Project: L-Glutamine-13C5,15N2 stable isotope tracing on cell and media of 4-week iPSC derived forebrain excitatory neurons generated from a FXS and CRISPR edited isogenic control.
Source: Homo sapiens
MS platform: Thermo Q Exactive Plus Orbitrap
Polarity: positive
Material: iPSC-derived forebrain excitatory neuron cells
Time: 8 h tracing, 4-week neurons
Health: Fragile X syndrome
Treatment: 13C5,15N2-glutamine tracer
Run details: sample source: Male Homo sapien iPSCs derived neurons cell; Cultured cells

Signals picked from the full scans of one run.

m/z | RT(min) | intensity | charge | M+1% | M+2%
74.097 | 11.42 | 9.0e6 | - | - | -
123.055 | 11.42 | 2.1e6 | - | - | -
147.113 | 11.47 | 1.6e6 | - | - | -
116.071 | 11.52 | 2.5e6 | - | - | -
131.118 | 11.54 | 2.7e6 | - | - | -
132.102 | 11.61 | 1.5e6 | - | - | -
74.097 | 11.64 | 1.2e7 | - | - | -
128.954 | 11.74 | 1.4e6 | - | - | -
113.108 | 11.78 | 4.5e6 | - | - | -
88.076 | 11.83 | 5.5e6 | - | - | -
74.061 | 11.86 | 9.8e5 | - | - | -
113.108 | 11.88 | 4.7e6 | - | - | -
123.055 | 11.93 | 2.3e6 | - | - | -
131.118 | 11.95 | 2.8e6 | - | - | -
132.102 | 11.95 | 1.5e6 | - | - | -
90.092 | 11.95 | 9.7e5 | - | - | -
74.097 | 11.98 | 1.1e7 | - | - | -
123.041 | 11.98 | 1.9e6 | - | - | -
137.071 | 12.07 | 1.0e6 | - | - | -
132.102 | 12.10 | 1.5e6 | - | - | -
128.954 | 12.10 | 1.4e6 | - | - | -
137.071 | 12.15 | 1.3e6 | 1 | 8 | -
72.081 | 12.17 | 2.7e6 | - | - | -
147.113 | 12.20 | 1.4e6 | - | - | -
128.954 | 12.20 | 1.3e6 | - | - | -
123.055 | 12.22 | 2.2e6 | - | - | -
273.142 | 12.27 | 1.3e6 | 1 | 11 | -
90.092 | 12.27 | 1.0e6 | 1 | 6 | -
111.092 | 12.32 | 2.5e6 | - | - | -
88.076 | 12.34 | 6.0e6 | - | - | -
131.118 | 12.34 | 3.1e6 | - | - | -
123.055 | 12.36 | 2.4e6 | - | - | -
234.133 | 12.36 | 1.4e6 | 1 | 11 | -
251.160 | 12.39 | 5.9e7 | 1 | 11 | 1
233.149 | 12.39 | 4.4e6 | 1 | 11 | -
113.108 | 12.41 | 5.0e6 | - | - | -
72.081 | 12.41 | 2.6e6 | - | - | -
114.092 | 12.41 | 2.2e6 | - | - | -
462.248 | 12.41 | 2.0e6 | 1 | 19 | -
215.139 | 12.41 | 1.0e6 | 1 | 11 | -
130.086 | 12.44 | 3.4e7 | - | - | -
74.061 | 12.44 | 1.0e6 | - | - | -
84.081 | 12.51 | 1.9e7 | - | - | -
118.087 | 12.51 | 9.5e5 | - | - | -
147.113 | 12.53 | 8.9e7 | 1 | 0 | -
130.086 | 12.53 | 5.3e7 | 1 | 0 | -
191.077 | 12.53 | 2.9e6 | 1 | 7 | -
72.081 | 12.53 | 2.6e6 | - | - | -
84.081 | 12.56 | 2.1e7 | - | - | -
74.097 | 12.56 | 1.2e7 | - | - | -
148.116 | 12.56 | 5.8e6 | 1 | 2 | -
131.090 | 12.56 | 3.4e6 | 1 | 3 | -
129.102 | 12.56 | 3.3e6 | 1 | 6 | -
358.200 | 12.56 | 2.8e6 | - | - | -
111.092 | 12.56 | 2.5e6 | - | - | -
156.077 | 12.56 | 1.7e6 | 1 | 7 | -
169.095 | 12.56 | 1.6e6 | 1 | 6 | -
213.098 | 12.56 | 1.2e6 | - | - | -
234.077 | 12.56 | 1.1e6 | 1 | 9 | -
90.092 | 12.56 | 1.0e6 | - | - | -
191.103 | 12.58 | 3.0e6 | 1 | 7 | -
413.213 | 12.58 | 2.4e6 | 1 | 19 | -
368.221 | 12.58 | 1.1e6 | 1 | 16 | -
130.159 | 12.61 | 1.6e6 | - | - | -
115.123 | 12.61 | 1.4e6 | - | - | -
128.071 | 12.61 | 1.4e6 | 1 | 11 | 11
74.097 | 12.63 | 1.2e7 | 1 | 5 | -
85.085 | 12.63 | 1.2e6 | - | - | -
130.159 | 12.75 | 1.6e6 | - | - | -
113.108 | 12.77 | 4.7e6 | - | - | -
131.118 | 12.77 | 3.2e6 | - | - | -
123.056 | 12.77 | 2.4e6 | - | - | -
118.087 | 12.77 | 1.0e6 | - | - | -
88.076 | 12.80 | 6.3e6 | - | - | -
128.071 | 12.85 | 1.4e6 | - | - | -
114.092 | 12.87 | 1.4e6 | - | - | -
123.041 | 12.89 | 1.5e6 | - | - | -
115.123 | 12.94 | 1.4e6 | - | - | -
130.159 | 12.97 | 1.8e6 | - | - | -
175.113 | 12.99 | 1.0e6 | - | - | -
130.098 | 13.01 | 1.5e6 | - | - | -
219.083 | 13.01 | 1.4e6 | - | - | -
175.127 | 13.01 | 1.2e6 | - | - | -
74.097 | 13.04 | 1.2e7 | - | - | -
113.108 | 13.04 | 4.8e6 | - | - | -
116.071 | 13.04 | 2.9e6 | - | - | -
131.118 | 13.04 | 2.8e6 | - | - | -
123.055 | 13.04 | 2.6e6 | - | - | -
175.119 | 13.06 | 1.6e8 | 1 | 7 | -
88.076 | 13.06 | 6.3e6 | - | - | -
197.101 | 13.06 | 3.5e6 | 1 | 8 | -
386.206 | 13.06 | 2.5e6 | 1 | 15 | 6
176.116 | 13.06 | 2.4e6 | 1 | 6 | -
219.109 | 13.06 | 2.4e6 | 1 | 7 | -
111.092 | 13.06 | 2.3e6 | - | - | -
371.212 | 13.06 | 2.0e6 | 1 | 14 | -
349.230 | 13.06 | 1.8e6 | 1 | 12 | -
181.139 | 13.06 | 1.7e6 | - | - | -
114.092 | 13.06 | 1.4e6 | - | - | -
131.118 | 13.11 | 2.7e6 | - | - | -
115.123 | 13.11 | 1.6e6 | - | - | -
158.092 | 13.11 | 1.6e6 | 1 | 7 | -
123.041 | 13.11 | 1.4e6 | - | - | -
132.102 | 13.11 | 1.2e6 | - | - | -
118.087 | 13.11 | 1.0e6 | - | - | -
74.097 | 13.30 | 1.1e7 | 1 | 5 | -
88.076 | 13.33 | 6.0e6 | - | - | -
123.041 | 13.33 | 1.6e6 | - | - | -
123.056 | 13.35 | 2.5e6 | - | - | -
123.041 | 13.50 | 1.8e6 | - | - | -
112.087 | 13.57 | 1.7e6 | - | - | -
139.123 | 13.69 | 1.0e6 | - | - | -
88.076 | 13.78 | 6.1e6 | - | - | -
115.123 | 13.78 | 1.4e6 | - | - | -
123.056 | 13.81 | 2.8e6 | - | - | -
74.097 | 13.83 | 1.1e7 | - | - | -
131.118 | 13.86 | 3.9e6 | - | - | -
113.108 | 13.91 | 4.9e6 | - | - | -
115.123 | 13.91 | 1.4e6 | - | - | -
114.092 | 13.93 | 1.4e6 | - | - | -
74.097 | 13.98 | 1.2e7 | - | - | -
128.954 | 14.00 | 1.5e6 | - | - | -
123.056 | 14.07 | 2.6e6 | - | - | -
113.108 | 14.15 | 4.8e6 | - | - | -
131.118 | 14.15 | 3.4e6 | - | - | -
115.123 | 14.15 | 1.6e6 | - | - | -
132.102 | 14.24 | 1.3e6 | - | - | -
113.108 | 14.29 | 4.8e6 | - | - | -
74.097 | 14.32 | 1.2e7 | - | - | -
131.118 | 14.32 | 3.7e6 | - | - | -
132.102 | 14.32 | 1.2e6 | - | - | -
90.092 | 14.37 | 1.1e6 | - | - | -
74.097 | 14.39 | 1.2e7 | - | - | -
88.076 | 14.39 | 6.0e6 | - | - | -
123.055 | 14.39 | 2.8e6 | - | - | -
111.092 | 14.39 | 2.4e6 | - | - | -
131.118 | 14.41 | 3.8e6 | - | - | -
113.108 | 14.44 | 5.0e6 | - | - | -
74.061 | 14.44 | 1.3e6 | - | - | -
74.097 | 14.51 | 1.1e7 | - | - | -
131.118 | 14.53 | 3.4e6 | - | - | -
90.092 | 14.53 | 1.1e6 | - | - | -
74.097 | 14.56 | 1.2e7 | - | - | -
116.071 | 14.63 | 2.0e6 | - | - | -
74.061 | 14.66 | 1.1e6 | - | - | -
113.108 | 14.73 | 4.9e6 | - | - | -
115.123 | 14.73 | 1.5e6 | - | - | -
74.097 | 14.75 | 1.2e7 | - | - | -
111.092 | 14.75 | 2.4e6 | - | - | -
128.954 | 14.82 | 1.5e6 | - | - | -
115.123 | 14.95 | 1.2e6 | - | - | -
74.097 | 15.11 | 1.3e7 | - | - | -
113.108 | 15.11 | 4.5e6 | - | - | -
72.081 | 15.11 | 3.3e6 | - | - | -
115.123 | 15.11 | 1.4e6 | - | - | -
123.041 | 15.14 | 1.9e6 | - | - | -
123.055 | 15.16 | 2.9e6 | - | - | -
131.118 | 15.26 | 4.1e6 | - | - | -
116.071 | 15.26 | 2.0e6 | - | - | -
74.061 | 15.26 | 1.1e6 | - | - | -
74.097 | 15.45 | 1.3e7 | - | - | -
131.118 | 15.45 | 4.1e6 | - | - | -
123.055 | 15.48 | 3.0e6 | - | - | -
88.076 | 15.52 | 6.5e6 | - | - | -
113.108 | 15.52 | 4.7e6 | - | - | -
90.092 | 15.52 | 1.1e6 | - | - | -
74.061 | 15.55 | 1.1e6 | - | - | -
123.055 | 15.69 | 3.0e6 | - | - | -
88.076 | 15.74 | 6.3e6 | - | - | -
115.123 | 15.74 | 1.4e6 | - | - | -
131.118 | 15.79 | 3.5e6 | - | - | -
74.097 | 15.81 | 1.2e7 | - | - | -
113.108 | 15.86 | 4.6e6 | - | - | -
72.081 | 15.86 | 3.9e6 | - | - | -
115.123 | 15.86 | 1.4e6 | - | - | -
74.097 | 15.93 | 1.1e7 | - | - | -
131.118 | 15.93 | 4.2e6 | - | - | -
74.097 | 15.98 | 1.3e7 | - | - | -
123.055 | 16.05 | 3.1e6 | - | - | -
115.123 | 16.05 | 1.3e6 | - | - | -
123.055 | 16.25 | 3.1e6 | - | - | -
74.097 | 16.27 | 1.4e7 | - | - | -
131.118 | 16.27 | 4.3e6 | - | - | -
115.123 | 16.27 | 1.4e6 | - | - | -
